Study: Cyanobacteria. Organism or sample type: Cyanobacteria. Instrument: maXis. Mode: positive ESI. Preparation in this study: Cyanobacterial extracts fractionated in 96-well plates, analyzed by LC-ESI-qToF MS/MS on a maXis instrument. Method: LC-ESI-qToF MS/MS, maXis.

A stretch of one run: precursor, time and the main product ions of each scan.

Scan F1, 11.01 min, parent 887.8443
150.127 7
226.952 15
265.965 6
297.284 6
309.990 6
318.992 6
389.866 6
441.297 8
442.285 8
450.213 6
453.253 6
455.313 100
456.316 33
457.313 8
469.301 7
659.059 6
804.808 6
885.597 7

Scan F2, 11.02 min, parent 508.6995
129.988 33
135.001 34
155.073 62
183.103 34
215.098 41
254.291 30
256.030 34
285.297 33
309.966 32
337.140 32
339.200 35
371.182 28
375.203 30
441.298 100
455.315 29
500.572 32
506.349 35
506.458 46

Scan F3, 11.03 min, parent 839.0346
158.964 15
226.951 100
265.965 11
294.938 16
336.924 19
361.199 10
362.924 19
430.921 45
498.893 12
566.885 12
567.881 17
605.908 10
634.408 11
634.874 18
702.865 18
770.856 13
772.529 12
837.529 11

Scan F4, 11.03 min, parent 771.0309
158.965 24
176.067 26
226.952 100
229.089 24
265.965 34
276.179 23
291.226 23
362.924 71
388.951 25
430.912 67
431.056 24
441.361 24
498.895 84
514.824 25
566.892 37
597.309 26
634.883 100
702.869 43

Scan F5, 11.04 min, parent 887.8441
158.960 7
226.950 18
276.960 5
323.131 5
377.099 5
430.911 5
453.328 5
455.313 100
456.316 29
457.324 14
469.300 6
524.866 5
615.176 5
686.916 5
755.026 5
762.909 5
843.887 5
884.591 5

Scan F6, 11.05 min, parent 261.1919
109.134 73
156.080 80
208.999 80
216.966 78
218.152 69
243.140 100
249.177 78
259.082 71
259.119 93
259.156 84
259.279 65

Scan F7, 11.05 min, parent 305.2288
132.079 66
187.815 73
216.896 65
219.987 58
243.180 92
303.104 71
303.141 100

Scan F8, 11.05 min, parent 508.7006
94.066 45
133.080 56
155.069 45
156.080 46
185.881 47
205.034 50
226.943 48
231.108 50
246.115 44
303.897 50
315.183 46
326.063 47
371.153 52
439.161 54
439.207 58
440.283 44
441.306 100
468.339 51

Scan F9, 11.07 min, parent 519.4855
165.155 20
207.142 25
270.323 20
271.306 21
271.330 22
318.960 23
338.848 23
407.234 89
434.732 23
455.310 83
460.958 20
477.311 39
489.831 21
516.409 55
516.492 29
517.206 31
517.374 100
517.439 30

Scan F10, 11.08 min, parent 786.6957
128.949 29
158.962 54
175.078 26
208.065 27
226.952 100
244.177 26
271.154 26
300.152 28
346.165 57
362.925 44
432.991 33
441.362 31
482.273 26
515.885 48
519.367 27
554.342 28
726.485 86
783.652 47

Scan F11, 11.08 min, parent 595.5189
158.964 63
178.092 63
183.093 62
217.112 60
225.093 58
226.948 100
230.136 67
252.872 98
282.314 63
296.297 62
331.164 68
362.932 68
525.281 98
528.883 65
592.381 69
592.890 61
593.367 100
593.502 58

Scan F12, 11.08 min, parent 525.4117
122.099 9
184.888 7
226.954 7
233.143 5
270.313 10
320.871 6
355.977 6
388.848 7
391.128 6
442.303 7
455.316 35
457.307 5
482.404 5
522.307 5
522.597 100
523.333 5
523.382 6
523.601 95

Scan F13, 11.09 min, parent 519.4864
89.063 31
270.313 75
334.347 34
407.240 86
409.246 37
433.315 31
441.295 34
450.852 29
454.188 34
455.311 100
478.318 39
479.336 36
503.304 64
516.415 41
517.216 49
517.367 66
517.450 31
517.687 30

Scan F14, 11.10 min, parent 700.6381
158.965 70
226.950 93
246.144 20
261.115 23
274.139 33
294.941 24
302.142 32
320.149 63
430.914 100
498.899 20
528.329 21
529.334 20
588.357 33
589.360 20
640.456 38
641.466 30
664.435 19
698.452 20

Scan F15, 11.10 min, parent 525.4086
184.893 10
284.304 5
297.257 5
375.200 5
388.167 5
388.207 6
388.856 7
419.212 5
455.276 7
455.315 25
456.317 11
488.836 6
492.283 5
522.371 7
522.596 100
522.806 6
523.601 81
523.694 5

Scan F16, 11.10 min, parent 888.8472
123.940 11
135.006 10
171.008 11
175.951 9
286.236 9
324.908 10
362.920 13
391.278 9
408.904 10
438.509 13
455.314 100
456.317 59
457.314 14
592.803 9
593.440 10
622.890 11
685.776 10
886.656 10

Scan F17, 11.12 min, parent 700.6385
158.962 40
226.952 68
246.156 17
256.139 22
274.148 20
312.293 14
320.149 14
321.144 17
362.927 31
416.201 20
430.914 100
498.902 17
528.327 28
566.889 28
640.459 22
641.452 14
697.420 14
697.458 14

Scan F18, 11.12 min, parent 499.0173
109.068 23
158.962 17
181.051 13
190.890 10
199.061 14
226.952 100
227.957 12
255.124 12
294.944 13
362.928 22
364.934 16
430.914 12
455.314 43
456.320 51
485.356 14
494.050 9
496.329 20
497.335 21

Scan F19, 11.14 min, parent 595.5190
111.038 27
158.959 27
172.116 31
174.011 30
226.952 100
254.895 28
320.871 29
339.196 26
362.918 49
397.296 26
420.897 27
430.922 26
456.310 29
456.850 42
525.290 38
526.289 31
529.326 26
562.400 31

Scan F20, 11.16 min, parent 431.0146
149.024 13
158.961 18
226.951 100
226.988 10
227.955 10
244.967 6
266.969 6
329.229 5
349.177 5
363.930 5
365.115 5
371.172 7
391.202 5
398.251 5
428.267 5
429.240 5
429.271 7
429.319 20

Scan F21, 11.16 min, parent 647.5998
129.990 62
175.036 48
215.128 35
226.948 52
283.190 37
291.151 34
306.905 34
320.856 33
339.327 41
379.916 36
442.892 33
447.900 60
535.317 100
536.307 54
536.338 56
607.412 43
645.351 47
645.474 78

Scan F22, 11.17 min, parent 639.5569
121.100 39
122.105 37
150.132 36
156.065 37
158.962 37
213.112 34
226.954 100
233.182 49
255.234 38
267.968 35
283.260 94
287.155 34
393.228 43
399.117 35
401.940 55
524.926 42
637.512 65
639.554 39

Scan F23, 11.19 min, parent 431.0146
90.973 9
135.005 6
149.021 8
158.963 23
159.972 6
171.062 5
176.079 5
226.952 100
226.997 6
227.957 10
250.885 5
311.289 7
415.245 9
416.258 7
428.231 5
429.250 6
429.319 22
429.364 8

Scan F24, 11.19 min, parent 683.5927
103.015 53
150.129 53
199.096 55
226.948 94
265.956 93
297.280 59
322.222 51
362.931 100
382.210 48
408.226 55
480.908 48
514.294 54
614.442 77
628.331 52
673.881 49
680.490 78
681.387 77
681.476 67

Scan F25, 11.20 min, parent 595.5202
102.066 44
129.990 38
143.030 38
177.126 45
226.952 52
231.135 41
266.107 41
294.142 38
322.976 44
350.199 41
355.173 36
362.936 67
389.036 37
433.370 38
456.839 37
525.279 100
527.298 38
593.378 47

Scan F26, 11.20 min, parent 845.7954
181.046 64
200.953 63
202.956 71
226.952 100
227.957 79
265.961 91
294.979 83
392.994 62
415.227 63
422.876 76
427.291 61
438.499 64
438.534 72
441.302 96
483.429 67
770.840 61
775.482 64
843.499 76

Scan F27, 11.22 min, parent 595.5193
144.137 26
158.967 23
171.067 35
184.887 29
189.079 25
226.949 100
282.312 22
341.170 21
347.175 21
456.316 23
497.272 51
525.285 62
526.934 23
555.468 21
562.383 23
562.861 24
593.350 30
593.414 32

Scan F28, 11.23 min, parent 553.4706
123.106 9
125.105 9
141.084 8
226.955 9
227.955 8
298.356 10
441.212 14
442.213 8
466.240 8
497.278 100
498.285 41
499.296 8
508.541 11
515.326 8
538.315 8
550.628 36
551.355 51
551.631 30

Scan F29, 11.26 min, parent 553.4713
122.099 5
187.096 3
226.955 4
254.292 3
263.195 3
265.135 4
294.939 3
420.889 3
441.216 9
442.222 7
466.261 3
497.277 100
498.284 46
499.284 11
550.628 10
551.252 5
551.356 28
551.631 7

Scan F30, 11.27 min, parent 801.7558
158.962 27
226.953 100
265.964 40
271.094 29
362.930 84
404.930 31
430.911 34
439.517 27
522.864 35
546.037 39
585.415 34
589.138 28
663.854 28
689.431 28
740.796 32
798.004 28
799.479 60
799.639 45
